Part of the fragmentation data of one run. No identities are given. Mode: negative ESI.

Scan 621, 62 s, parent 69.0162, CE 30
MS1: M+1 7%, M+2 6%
over 60%:
51.006 69.016
5 to 25%:
50.999

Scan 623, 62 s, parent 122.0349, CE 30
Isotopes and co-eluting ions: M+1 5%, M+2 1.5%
over 60%:
61.987 95.024 122.032
5 to 25%:
57.974

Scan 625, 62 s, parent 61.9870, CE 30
over 60%:
61.987

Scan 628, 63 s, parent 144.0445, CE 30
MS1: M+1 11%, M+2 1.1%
over 60%:
144.044
up to 5%:
116.050

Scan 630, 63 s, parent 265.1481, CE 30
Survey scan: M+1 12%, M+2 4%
over 60%:
265.148
25 to 60%:
96.959
5 to 25%:
206.854
up to 5%:
57.974

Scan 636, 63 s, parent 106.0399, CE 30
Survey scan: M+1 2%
over 60%:
65.013 106.040

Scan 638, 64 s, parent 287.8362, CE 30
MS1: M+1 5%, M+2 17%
over 60%:
229.861
5 to 25%:
57.974
up to 5%:
165.916

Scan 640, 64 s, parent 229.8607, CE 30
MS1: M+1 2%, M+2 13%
over 60%:
57.974 229.861
25 to 60%:
165.916

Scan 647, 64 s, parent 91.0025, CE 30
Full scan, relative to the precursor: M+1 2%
over 60%:
59.014 87.632

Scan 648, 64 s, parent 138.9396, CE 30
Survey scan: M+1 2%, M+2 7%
over 60%:
57.974
up to 5%:
58.592 58.717 71.932 84.860 96.138 109.737

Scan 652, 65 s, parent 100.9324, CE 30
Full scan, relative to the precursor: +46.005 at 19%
over 60%:
100.932
up to 5%:
73.028 81.965

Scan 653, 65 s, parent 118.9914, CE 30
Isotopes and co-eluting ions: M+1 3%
over 60%:
118.991
5 to 25%:
65.975

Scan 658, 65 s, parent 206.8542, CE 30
over 60%:
57.974 206.854

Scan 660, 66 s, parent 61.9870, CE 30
over 60%:
61.987

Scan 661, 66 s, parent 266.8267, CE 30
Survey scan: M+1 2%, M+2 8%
over 60%:
208.851
5 to 25%:
57.974 206.854
up to 5%:
266.828

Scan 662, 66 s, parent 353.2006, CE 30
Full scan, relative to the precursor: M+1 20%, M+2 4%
over 60%:
353.201
5 to 25%:
96.959
up to 5%:
122.974 215.218

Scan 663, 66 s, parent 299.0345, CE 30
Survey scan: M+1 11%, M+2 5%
over 60%:
96.959
25 to 60%:
299.035
5 to 25%:
79.956
up to 5%:
95.951 141.045

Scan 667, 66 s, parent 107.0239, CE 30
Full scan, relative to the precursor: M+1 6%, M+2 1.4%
over 60%:
107.024
25 to 60%:
54.561 57.144 71.107 73.367

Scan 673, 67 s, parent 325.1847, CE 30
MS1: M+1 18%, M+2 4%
over 60%:
325.185
up to 5%:
96.959 183.011

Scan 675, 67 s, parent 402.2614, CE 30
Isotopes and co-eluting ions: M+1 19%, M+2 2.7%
over 60%:
61.987
up to 5%:
218.095

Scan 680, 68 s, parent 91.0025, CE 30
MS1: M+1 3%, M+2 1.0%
over 60%:
52.423 53.581 61.262

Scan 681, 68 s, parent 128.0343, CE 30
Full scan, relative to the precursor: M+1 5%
over 60%:
128.034
up to 5%:
68.640

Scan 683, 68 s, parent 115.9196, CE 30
over 60%:
115.920
5 to 25%:
57.974 89.013 99.925

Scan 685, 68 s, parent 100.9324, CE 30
over 60%:
100.932
5 to 25%:
73.028
up to 5%:
59.012 71.013

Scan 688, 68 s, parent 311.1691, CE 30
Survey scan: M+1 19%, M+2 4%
over 60%:
311.169
5 to 25%:
183.011
up to 5%:
223.170

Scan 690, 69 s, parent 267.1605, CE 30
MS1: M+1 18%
over 60%:
223.170
5 to 25%:
267.160

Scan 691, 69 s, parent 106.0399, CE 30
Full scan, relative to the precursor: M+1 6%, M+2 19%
over 60%:
106.040
5 to 25%:
65.013
up to 5%:
52.203 68.671 70.414 79.029

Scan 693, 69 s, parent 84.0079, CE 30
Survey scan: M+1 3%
over 60%:
84.008

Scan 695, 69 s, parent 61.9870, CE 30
over 60%:
61.987

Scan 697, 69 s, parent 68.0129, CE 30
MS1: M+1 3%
over 60%:
50.002 68.013
up to 5%:
65.997

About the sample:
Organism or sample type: Arabidopsis thaliana
Instrument: Thermo Q Exactive HF hybrid Orbitrap
Sample: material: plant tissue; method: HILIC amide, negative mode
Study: Arabidopsis Nit1 knockout metabolomics
Repository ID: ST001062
